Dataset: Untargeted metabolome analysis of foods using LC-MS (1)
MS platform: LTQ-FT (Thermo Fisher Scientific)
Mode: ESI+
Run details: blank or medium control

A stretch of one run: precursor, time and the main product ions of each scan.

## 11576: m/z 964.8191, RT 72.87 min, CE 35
{"x": [407.7483, 577.8744, 646.1598, 680.9823, 773.9444, 802.1973, 902.8106], "ab": [65, 63, 88, 40, 73, 100, 98]}

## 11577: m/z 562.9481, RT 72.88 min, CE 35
{"x": [312.0894, 364.7122, 383.2141, 389.1851, 396.1502, 398.0768, 440.0711, 449.3209, 457.3619, 462.0720, 477.2642, 505.5086, 514.1025, 518.5892, 527.1585, 532.7930, 544.4658, 545.4531], "ab": [20, 82, 26, 17, 58, 30, 27, 41, 15, 36, 22, 31, 18, 18, 32, 43, 40, 100]}

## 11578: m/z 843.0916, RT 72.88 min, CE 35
{"x": [433.2850, 445.4789, 520.9748, 530.4049, 539.0659, 590.3652, 591.2523, 641.8572, 715.0154, 795.4934, 800.5482, 819.4293, 827.7544], "ab": [34, 29, 97, 25, 27, 93, 46, 14, 19, 68, 14, 100, 31]}

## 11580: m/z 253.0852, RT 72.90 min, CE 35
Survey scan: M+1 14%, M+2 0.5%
{"x": [129.0354, 130.0655, 150.9597, 151.9447, 153.1254, 168.0961, 169.9998, 179.1597, 186.0939, 195.0548, 198.1383, 208.0755, 209.0987, 219.0990, 226.0829, 227.0674, 237.2498, 239.0438], "ab": [7, 12, 76, 100, 24, 7, 6, 6, 9, 6, 13, 4, 5, 5, 20, 11, 4, 35]}

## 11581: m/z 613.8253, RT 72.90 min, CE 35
{"x": [176.9627, 281.1338, 316.3380, 331.4119, 344.1495, 357.2548, 361.0633, 446.7363, 455.1387, 487.9608, 563.0984, 567.3325, 568.2911, 570.2560, 577.4366, 595.0646, 596.2029, 599.1339], "ab": [20, 19, 16, 27, 35, 42, 87, 37, 24, 27, 43, 48, 18, 16, 33, 50, 100, 24]}

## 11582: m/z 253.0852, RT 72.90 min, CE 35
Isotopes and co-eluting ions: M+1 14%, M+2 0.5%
{"x": [114.8869, 122.9688, 151.0525, 152.0166, 152.8409, 169.1967, 170.0737, 179.1471, 183.0713, 184.9750, 189.2208, 190.1311, 197.1852, 211.1527, 225.1814, 235.1171, 238.1265, 239.0610], "ab": [2, 3, 100, 10, 2, 3, 2, 10, 3, 5, 2, 3, 10, 2, 13, 2, 22, 2]}

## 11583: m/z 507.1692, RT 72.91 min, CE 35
{"x": [209.1936, 211.2318, 226.2697, 254.9641, 269.1687, 277.1144, 383.1062, 419.2608, 438.8568, 447.1694, 449.3057, 460.3250, 471.4936, 476.0706, 488.1870, 489.4118, 499.1710, 501.1526], "ab": [14, 100, 23, 66, 16, 11, 34, 50, 10, 22, 36, 20, 34, 23, 15, 87, 14, 28]}

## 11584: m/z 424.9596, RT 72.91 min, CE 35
{"x": [138.9033, 202.0473, 230.0041, 238.9753, 284.2759, 303.3174, 339.2048, 345.3930, 353.2147, 357.4425, 372.4340, 378.3508, 389.4288, 393.2424, 406.4244, 407.4953], "ab": [8, 27, 23, 49, 42, 53, 49, 19, 78, 19, 58, 24, 36, 29, 77, 100]}

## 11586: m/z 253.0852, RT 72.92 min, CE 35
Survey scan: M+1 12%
{"x": [122.9684, 128.9873, 130.0485, 151.0431, 151.9670, 153.0175, 164.7930, 183.0554, 185.1697, 186.0130, 198.1573, 212.1600, 219.2725, 226.1410, 237.2097, 238.9282, 240.2031, 241.2315], "ab": [3, 7, 5, 77, 100, 28, 4, 6, 3, 3, 16, 8, 3, 16, 4, 43, 12, 3]}

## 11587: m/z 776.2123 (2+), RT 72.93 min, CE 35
{"x": [490.1777, 506.8197, 522.6146, 524.6877, 627.1036, 712.2405, 719.6075, 740.2183, 758.0104, 758.9767, 1051.8123, 1110.4741, 1549.7860], "ab": [21, 75, 45, 18, 64, 100, 61, 51, 65, 54, 78, 37, 40]}

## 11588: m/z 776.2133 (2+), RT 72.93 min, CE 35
{"x": [389.4722, 512.5446, 542.8234, 604.2283, 605.2177, 649.6600, 671.3782, 674.9308, 680.1639, 719.6776, 722.0606, 752.8276, 759.7388, 1090.7400, 1321.4343], "ab": [31, 54, 77, 19, 15, 88, 31, 91, 28, 57, 17, 80, 100, 12, 17]}

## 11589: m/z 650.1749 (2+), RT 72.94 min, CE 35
{"x": [398.0341, 524.1172], "ab": [6, 100]}

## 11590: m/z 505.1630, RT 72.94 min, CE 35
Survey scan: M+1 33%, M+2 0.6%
{"x": [177.1839, 220.9159, 253.1812, 254.2253, 255.1269, 301.0870, 314.1875, 357.0235, 381.2165, 400.2267, 406.9324, 435.3690, 463.4747, 465.8540, 469.0306, 488.3704, 489.2949, 490.3981], "ab": [19, 14, 93, 27, 100, 13, 13, 24, 28, 14, 10, 26, 13, 40, 31, 29, 39, 17]}

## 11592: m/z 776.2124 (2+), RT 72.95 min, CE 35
{"x": [363.9186, 503.2048, 504.4741, 507.3188, 522.7780, 524.2191, 525.1964, 559.4712, 611.0109, 638.6584, 649.2933, 655.3052, 705.1234, 740.5787, 758.8854, 759.5020, 1022.7025], "ab": [15, 27, 23, 10, 21, 100, 82, 30, 10, 20, 35, 23, 73, 20, 30, 17, 18]}

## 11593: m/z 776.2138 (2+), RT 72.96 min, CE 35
{"x": [293.2088, 300.6168, 309.1227, 331.0631, 523.8626, 574.3732, 613.4122, 627.4688, 631.6690, 648.5192, 650.3008, 692.3663, 743.6689, 757.8841, 759.4011, 767.4078, 773.6175, 777.7584], "ab": [17, 20, 31, 12, 50, 53, 100, 19, 52, 43, 82, 37, 49, 73, 32, 29, 37, 19]}

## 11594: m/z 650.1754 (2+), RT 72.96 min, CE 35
{"x": [352.1215, 398.0957, 524.1678], "ab": [2, 3, 100]}

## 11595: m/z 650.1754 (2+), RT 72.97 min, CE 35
{"x": [398.1053, 524.2574], "ab": [2, 100]}

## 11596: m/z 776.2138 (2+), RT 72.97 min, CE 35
{"x": [365.1849, 366.3075, 460.9321, 507.1044, 524.0595, 524.9788, 563.4844, 603.3829, 615.1740, 715.4020, 740.7863, 753.2083, 758.9695, 762.8004, 769.6747, 939.5274, 1166.2643, 1470.9008], "ab": [15, 7, 21, 65, 7, 62, 14, 21, 34, 40, 13, 70, 100, 19, 29, 25, 12, 9]}

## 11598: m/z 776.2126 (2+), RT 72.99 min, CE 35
{"x": [376.3027, 379.2051, 413.2948, 452.1143, 463.2394, 480.2372, 506.7332, 524.2092, 560.3857, 645.8972, 695.8868, 712.1486, 731.0208, 740.1937, 758.9451, 1178.5452], "ab": [69, 64, 67, 22, 69, 12, 42, 92, 46, 61, 25, 85, 22, 27, 100, 28]}

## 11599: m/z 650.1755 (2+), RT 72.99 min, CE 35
{"x": [397.9227, 524.0820], "ab": [5, 100]}

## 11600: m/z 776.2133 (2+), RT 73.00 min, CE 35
{"x": [524.2605, 614.9896, 650.5788, 668.8080, 704.4051, 757.8655, 764.8409], "ab": [100, 35, 67, 27, 36, 72, 87]}

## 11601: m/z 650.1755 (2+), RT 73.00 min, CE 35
{"x": [398.1516, 524.1250, 524.7656], "ab": [3, 100, 20]}

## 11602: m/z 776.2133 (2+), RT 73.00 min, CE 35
{"x": [383.3760, 431.7940, 524.9429, 593.4422, 617.0369, 651.2324, 665.9814, 681.9661, 725.5815, 731.7076, 758.8572, 760.4174, 861.2878], "ab": [13, 18, 82, 22, 8, 51, 42, 34, 29, 24, 100, 25, 19]}

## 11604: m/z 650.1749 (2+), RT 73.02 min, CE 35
{"x": [398.1611, 524.2903], "ab": [1, 100]}

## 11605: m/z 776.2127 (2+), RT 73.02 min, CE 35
{"x": [253.3254, 524.8293, 584.3068, 602.4425, 625.4155, 730.8608, 759.4823, 785.8007, 793.9494, 938.6961, 963.2840, 1048.4310, 1292.2555], "ab": [22, 75, 21, 29, 100, 62, 25, 31, 21, 51, 29, 50, 35]}

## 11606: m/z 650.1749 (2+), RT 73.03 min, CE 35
{"x": [398.9847, 524.5220, 525.1901], "ab": [1, 100, 4]}

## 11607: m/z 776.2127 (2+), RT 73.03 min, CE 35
{"x": [371.5356, 463.3876, 483.0029, 507.0675, 507.8533, 525.3115, 526.1224, 568.4061, 574.1954, 587.2597, 607.1333, 692.6528, 713.2818, 730.8935, 759.3114, 759.9617, 768.7340, 892.9474], "ab": [17, 13, 27, 56, 61, 100, 27, 21, 13, 17, 45, 48, 28, 31, 28, 46, 22, 15]}

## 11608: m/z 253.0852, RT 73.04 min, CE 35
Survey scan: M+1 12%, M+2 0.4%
{"x": [95.0555, 128.9398, 151.0154, 151.8143, 154.8436, 164.9565, 182.1164, 183.0172, 185.0128, 185.8663, 196.9681, 224.9668, 238.1265], "ab": [1, 2, 100, 7, 1, 1, 1, 4, 3, 2, 15, 10, 18]}

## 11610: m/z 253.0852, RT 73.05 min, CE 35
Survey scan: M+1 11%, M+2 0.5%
{"x": [95.0734, 151.0424, 152.0766, 154.0822, 166.9067, 169.0642, 178.9813, 183.0763, 185.1161, 190.0450, 193.9257, 197.0642, 207.0119, 208.0484, 211.0683, 225.0849, 238.1748, 239.1945], "ab": [1, 100, 3, 2, 9, 9, 1, 1, 7, 2, 2, 9, 3, 1, 3, 23, 21, 4]}

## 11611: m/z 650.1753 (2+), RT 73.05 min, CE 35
{"x": [399.1492, 524.2575, 524.8773], "ab": [1, 43, 100]}

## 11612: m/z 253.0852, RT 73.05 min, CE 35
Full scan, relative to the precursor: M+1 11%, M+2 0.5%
{"x": [77.0113, 103.1312, 129.0333, 130.1746, 150.9912, 151.9812, 153.1241, 154.0691, 165.0919, 167.1367, 179.0990, 183.1226, 196.9844, 210.1031, 212.0596, 225.1478, 226.0565, 238.1255], "ab": [2, 2, 13, 1, 100, 5, 2, 1, 2, 2, 2, 1, 5, 3, 3, 9, 3, 8]}

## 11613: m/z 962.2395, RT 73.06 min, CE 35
{"x": [562.3665, 655.3015, 769.6410, 835.0945, 890.9902, 919.6461, 935.3816, 938.3552, 939.0814], "ab": [17, 49, 16, 51, 19, 14, 38, 61, 100]}

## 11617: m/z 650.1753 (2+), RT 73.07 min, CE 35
{"x": [398.2212, 524.1931, 524.7963], "ab": [2, 42, 100]}

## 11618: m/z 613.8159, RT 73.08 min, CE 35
{"x": [314.1505, 317.1961, 333.0153, 342.0394, 343.9666, 361.1476, 378.0922, 415.3692, 484.2586, 487.2491, 506.4860, 542.5187, 567.1457, 568.2668, 577.1734, 585.8430, 595.1348, 596.1381], "ab": [5, 8, 8, 7, 8, 100, 8, 11, 12, 11, 26, 6, 19, 29, 10, 21, 29, 40]}

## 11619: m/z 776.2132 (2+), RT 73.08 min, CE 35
{"x": [507.0856, 507.8379, 524.5552, 525.9050, 542.1648, 605.0448, 609.1111, 647.5040, 650.6444, 671.2094, 712.4304, 732.3427, 733.0218, 755.8261, 758.3797, 759.0775, 786.2556, 1254.4330], "ab": [100, 34, 15, 24, 10, 23, 5, 9, 13, 27, 6, 23, 10, 19, 48, 21, 9, 10]}

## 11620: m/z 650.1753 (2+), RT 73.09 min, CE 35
{"x": [398.9391, 524.4771, 525.2686], "ab": [3, 41, 100]}

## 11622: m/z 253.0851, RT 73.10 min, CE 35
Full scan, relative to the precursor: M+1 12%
{"x": [122.9055, 129.0110, 130.0536, 150.9504, 152.0509, 166.9522, 179.1359, 182.0509, 189.9107, 197.2316, 207.0326, 217.9835, 225.1185, 226.2441, 238.1369, 251.1450], "ab": [3, 7, 2, 100, 5, 1, 9, 2, 1, 4, 8, 1, 19, 2, 21, 1]}

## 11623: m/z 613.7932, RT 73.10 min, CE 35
{"x": [253.3188, 254.1247, 315.0774, 317.0573, 343.0923, 344.3105, 361.0881, 362.1931, 378.1260, 455.4214, 486.8085, 487.5544, 512.0677, 559.2281, 567.3207, 568.0675, 595.1375, 596.7911], "ab": [8, 21, 84, 28, 19, 24, 100, 10, 85, 25, 37, 19, 19, 14, 36, 63, 96, 8]}

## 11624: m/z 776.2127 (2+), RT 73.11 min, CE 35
{"x": [340.6055, 353.5916, 414.9059, 506.9117, 508.0082, 513.8173, 524.9889, 525.7304, 723.5391, 731.0250, 732.0317, 758.9960, 759.9559], "ab": [12, 24, 10, 25, 28, 8, 94, 11, 47, 7, 34, 100, 20]}

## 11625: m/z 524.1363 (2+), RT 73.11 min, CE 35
{"x": [398.3167, 418.3317], "ab": [100, 2]}

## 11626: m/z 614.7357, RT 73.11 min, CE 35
{"x": [307.1297, 317.2781, 344.0804, 345.1041, 351.0660, 361.1068, 362.1855, 363.1144, 383.0225, 407.4876, 426.4784, 503.4812, 524.4724, 554.6375, 568.0652, 596.1533, 597.1440, 599.3679], "ab": [7, 13, 27, 10, 20, 35, 46, 100, 5, 6, 5, 7, 7, 5, 37, 52, 26, 11]}

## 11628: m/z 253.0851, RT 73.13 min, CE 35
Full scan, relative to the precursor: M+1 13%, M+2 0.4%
{"x": [128.9987, 150.9774, 152.0228, 167.1051, 185.1353, 197.1287, 225.1306, 238.1228, 239.1141], "ab": [6, 100, 14, 3, 5, 4, 7, 21, 4]}

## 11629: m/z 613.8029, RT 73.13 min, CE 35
{"x": [253.1844, 280.8769, 314.8472, 343.1451, 361.0773, 427.1486, 455.5001, 486.3090, 487.3948, 510.7299, 518.5466, 525.3699, 539.0580, 567.3093, 584.9096, 589.1146, 595.7349, 596.4075], "ab": [18, 5, 34, 3, 100, 20, 4, 8, 9, 10, 4, 5, 4, 17, 13, 7, 43, 4]}

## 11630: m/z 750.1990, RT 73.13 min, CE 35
{"x": [391.1617, 654.2025, 732.0717], "ab": [42, 26, 100]}

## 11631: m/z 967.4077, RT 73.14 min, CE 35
{"x": [521.0829, 607.9834, 699.3723, 700.3856, 715.1394, 728.1860, 732.3212, 841.0421, 905.2293, 919.4207], "ab": [12, 44, 35, 30, 33, 58, 22, 100, 42, 31]}

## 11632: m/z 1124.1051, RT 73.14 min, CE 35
{"x": [961.3615], "ab": [100]}

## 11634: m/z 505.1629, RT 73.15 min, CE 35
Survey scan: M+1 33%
{"x": [253.0971], "ab": [100]}

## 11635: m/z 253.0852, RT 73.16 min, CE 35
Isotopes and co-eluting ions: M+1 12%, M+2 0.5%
{"x": [128.9521, 151.0203, 152.0872, 170.1250, 179.1171, 185.1638, 197.1727, 225.1765, 238.1570, 239.0567, 253.0864], "ab": [2, 15, 3, 1, 1, 1, 1, 2, 4, 1, 100]}

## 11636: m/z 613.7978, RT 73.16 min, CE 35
{"x": [253.1896, 255.1655, 315.1748, 316.0788, 317.2657, 342.0461, 344.1746, 359.9449, 361.1522, 362.0380, 487.0845, 567.2131, 568.4066, 569.0461, 584.8375, 595.1965, 596.1370, 596.7933], "ab": [15, 10, 23, 8, 8, 7, 8, 11, 100, 26, 19, 38, 20, 11, 12, 28, 39, 8]}

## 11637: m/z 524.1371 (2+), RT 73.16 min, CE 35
{"x": [398.1915, 398.8458, 406.5223, 407.4387, 411.0549, 418.3217], "ab": [100, 15, 2, 1, 2, 2]}

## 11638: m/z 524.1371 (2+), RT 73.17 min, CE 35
{"x": [398.3813, 399.3005, 418.6642], "ab": [100, 8, 2]}

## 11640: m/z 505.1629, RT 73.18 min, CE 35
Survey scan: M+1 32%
{"x": [253.0889], "ab": [100]}

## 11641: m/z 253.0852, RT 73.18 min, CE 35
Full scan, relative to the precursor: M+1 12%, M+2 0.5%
{"x": [129.0169, 150.9789, 151.9181, 167.1101, 181.9463, 197.2139, 225.2367, 226.1852, 238.1640, 239.1382], "ab": [19, 100, 18, 5, 4, 8, 16, 4, 14, 7]}

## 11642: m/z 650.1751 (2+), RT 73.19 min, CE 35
{"x": [398.1298, 399.1562, 524.9136, 525.7223], "ab": [1, 2, 100, 7]}

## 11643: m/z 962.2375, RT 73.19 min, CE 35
{"x": [333.9767, 481.1851, 689.0414, 710.1155, 915.8536, 923.8526, 945.9554], "ab": [34, 45, 17, 11, 9, 100, 14]}

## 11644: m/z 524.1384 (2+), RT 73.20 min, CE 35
{"x": [398.3552, 418.3308], "ab": [100, 3]}

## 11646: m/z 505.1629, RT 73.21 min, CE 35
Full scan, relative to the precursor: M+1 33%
{"x": [253.1617, 486.0952, 487.3910], "ab": [100, 2, 1]}

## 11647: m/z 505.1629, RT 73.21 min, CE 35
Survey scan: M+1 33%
{"x": [151.1988, 233.2462, 241.9199, 253.2294, 254.1795, 255.0256, 301.0990, 331.1512, 376.1046, 414.8186, 450.1521, 452.1712, 461.0668, 462.2084, 470.4523, 471.5203, 487.2638, 490.1084], "ab": [4, 6, 4, 100, 45, 10, 5, 3, 2, 2, 5, 17, 6, 3, 8, 19, 7, 3]}

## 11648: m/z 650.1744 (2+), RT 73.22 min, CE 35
{"x": [398.0977, 399.1364, 524.3328, 525.1284], "ab": [1, 2, 12, 100]}

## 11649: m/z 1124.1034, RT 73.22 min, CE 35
{"x": [951.5018, 1100.2079, 1105.3972], "ab": [22, 100, 40]}

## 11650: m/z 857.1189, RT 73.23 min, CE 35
{"x": [293.0545, 307.1585, 325.0214, 352.2170, 353.1057, 354.0714, 552.1437, 589.3903, 595.1698, 603.7263, 604.9403, 605.9709, 620.4069, 721.8646, 730.4141, 731.2246, 834.7326, 839.3951], "ab": [1, 3, 2, 5, 10, 8, 1, 1, 4, 14, 100, 25, 2, 2, 4, 2, 1, 6]}

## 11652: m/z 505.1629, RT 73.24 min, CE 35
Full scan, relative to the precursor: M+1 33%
{"x": [145.1449, 246.8974, 253.1471, 254.1427, 254.9193, 309.0391, 313.0851, 357.3805, 371.2742, 403.4156, 434.5182, 441.8668, 446.2754, 447.3057, 460.0557, 461.5382, 471.5768, 488.3658], "ab": [3, 3, 100, 89, 5, 3, 4, 6, 2, 2, 3, 6, 1, 8, 7, 3, 6, 9]}

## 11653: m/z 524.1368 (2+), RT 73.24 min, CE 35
{"x": [398.3721, 399.3713, 407.2170, 409.0813, 418.2003], "ab": [100, 4, 1, 1, 2]}

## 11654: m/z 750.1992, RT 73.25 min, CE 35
{"x": [268.9591, 286.9193, 442.8015, 491.1917, 624.7750, 715.3055, 722.1556, 732.0302], "ab": [100, 29, 59, 51, 24, 29, 67, 56]}

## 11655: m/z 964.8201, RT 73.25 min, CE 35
{"x": [500.3920, 632.1058, 712.2006, 805.0209, 806.3128, 825.5209, 845.4453, 917.6876, 945.9724], "ab": [100, 58, 48, 16, 50, 28, 33, 54, 54]}

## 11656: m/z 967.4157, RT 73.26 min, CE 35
{"x": [461.2275, 562.6490, 645.6566, 715.0007, 716.1541, 732.8091, 750.0444, 840.7178, 904.8953, 920.9443, 926.0600, 949.0930], "ab": [62, 37, 30, 76, 20, 68, 100, 31, 61, 17, 26, 15]}

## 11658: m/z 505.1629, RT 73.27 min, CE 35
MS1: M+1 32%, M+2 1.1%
{"x": [196.8616, 235.2514, 253.0874, 254.0737, 325.2081, 469.5543, 472.2481, 489.4357], "ab": [2, 2, 100, 95, 2, 1, 3, 3]}

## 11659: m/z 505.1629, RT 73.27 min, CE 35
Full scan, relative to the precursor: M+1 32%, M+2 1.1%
{"x": [239.2964, 253.0923, 254.1863, 255.1902, 345.6546, 424.8086, 432.0769, 440.9956, 448.2491, 451.3879, 489.7717], "ab": [5, 78, 100, 90, 10, 18, 3, 16, 23, 13, 12]}

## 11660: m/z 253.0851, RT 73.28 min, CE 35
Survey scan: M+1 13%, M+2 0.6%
{"x": [103.9866, 128.9959, 129.9304, 130.9234, 150.9896, 151.9763, 152.8955, 167.1168, 168.1345, 170.0713, 183.1297, 186.1727, 197.1054, 198.1738, 226.1499, 227.1770, 239.2170, 240.1666], "ab": [3, 14, 10, 4, 97, 100, 24, 4, 4, 6, 11, 12, 11, 17, 15, 8, 34, 12]}

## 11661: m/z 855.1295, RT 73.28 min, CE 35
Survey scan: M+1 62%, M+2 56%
{"x": [382.9490, 589.2036, 600.8864, 601.9564, 603.1204, 728.7129, 767.5011], "ab": [18, 19, 34, 15, 41, 100, 19]}

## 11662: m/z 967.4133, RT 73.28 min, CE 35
{"x": [434.3448, 714.7297], "ab": [11, 100]}

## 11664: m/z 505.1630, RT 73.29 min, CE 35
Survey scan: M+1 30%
{"x": [231.1262, 254.1289, 255.1287, 279.1972, 285.2445, 317.3044, 352.3102, 353.8400, 386.9903, 444.0790, 446.4471, 462.1440, 489.2301], "ab": [4, 100, 38, 6, 12, 4, 4, 5, 8, 19, 9, 6, 12]}

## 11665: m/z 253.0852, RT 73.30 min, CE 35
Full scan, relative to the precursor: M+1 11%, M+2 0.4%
{"x": [107.1431, 129.0432, 130.0719, 151.1315, 152.0333, 153.0325, 168.0720, 169.1545, 172.0329, 179.9835, 185.9021, 207.9544, 212.2219, 226.2561, 236.2360, 237.1374, 239.2080, 240.0741], "ab": [7, 11, 14, 93, 100, 45, 6, 8, 6, 12, 7, 7, 8, 38, 5, 8, 26, 11]}

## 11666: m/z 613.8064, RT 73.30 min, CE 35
{"x": [247.2895, 314.8558, 326.3699, 344.1962, 356.1442, 359.6848, 361.1520, 362.1335, 415.1577, 455.4971, 489.8400, 535.6265, 561.2172, 567.2108, 568.1846, 582.1290, 595.0381, 595.9749], "ab": [14, 31, 8, 9, 10, 13, 100, 15, 8, 12, 11, 7, 9, 12, 10, 9, 20, 42]}
